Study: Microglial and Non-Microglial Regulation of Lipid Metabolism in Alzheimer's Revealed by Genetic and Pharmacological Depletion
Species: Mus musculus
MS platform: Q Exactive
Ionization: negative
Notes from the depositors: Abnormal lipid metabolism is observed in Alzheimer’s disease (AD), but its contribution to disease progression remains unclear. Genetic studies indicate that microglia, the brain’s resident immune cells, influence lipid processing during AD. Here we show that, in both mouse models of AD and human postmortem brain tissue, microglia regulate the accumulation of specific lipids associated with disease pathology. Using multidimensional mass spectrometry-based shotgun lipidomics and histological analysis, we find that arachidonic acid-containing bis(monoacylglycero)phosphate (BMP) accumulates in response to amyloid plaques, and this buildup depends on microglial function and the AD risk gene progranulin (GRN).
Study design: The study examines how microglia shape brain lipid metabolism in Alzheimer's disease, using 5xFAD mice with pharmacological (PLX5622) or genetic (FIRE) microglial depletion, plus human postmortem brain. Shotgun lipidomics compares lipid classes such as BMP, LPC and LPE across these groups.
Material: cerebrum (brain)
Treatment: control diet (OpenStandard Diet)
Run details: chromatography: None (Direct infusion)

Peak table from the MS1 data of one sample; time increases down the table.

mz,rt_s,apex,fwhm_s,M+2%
569.403,103,5.7e3,7,-
646.953,103,6.0e3,11,-
710.444,104,1.7e4,4,-
909.423,104,1.6e4,4,-
790.550,104,1.3e4,5,-
749.491,104,1.3e4,5,-
724.483,104,1.1e4,6,-
796.985,104,8.5e3,4,-
772.984,104,6.2e3,5,-
592.450,104,1.1e4,8,-
733.933,104,9.7e3,3,-
574.313,104,8.2e3,3,-
859.426,107,1.6e4,6,-
600.944,107,1.4e4,4,-
628.412,107,6.8e3,6,-
610.449,107,2.3e4,8,-
743.438,107,2.3e4,4,-
878.601,107,2.3e4,3,-
660.446,107,2.3e4,3,-
956.920,107,2.3e4,3,-
600.510,107,2.3e4,3,-
776.435,107,2.3e4,3,-
774.934,107,2.2e4,8,-
772.525,107,2.2e4,4,-
602.316,107,2.2e4,7,-
608.283,107,2.2e4,3,-
710.949,107,2.2e4,3,-
720.516,107,2.1e4,7,-
793.434,107,2.1e4,4,-
615.375,107,2.1e4,4,-
737.492,107,2.1e4,3,-
906.631,107,2.1e4,3,-
601.359,107,2.0e4,3,-
722.450,107,2.0e4,8,-
780.948,107,2.0e4,4,-
701.510,107,2.0e4,8,-
684.942,107,1.9e4,3,-
818.485,107,1.9e4,4,-
888.554,107,1.9e4,7,-
567.948,107,1.9e4,10,-
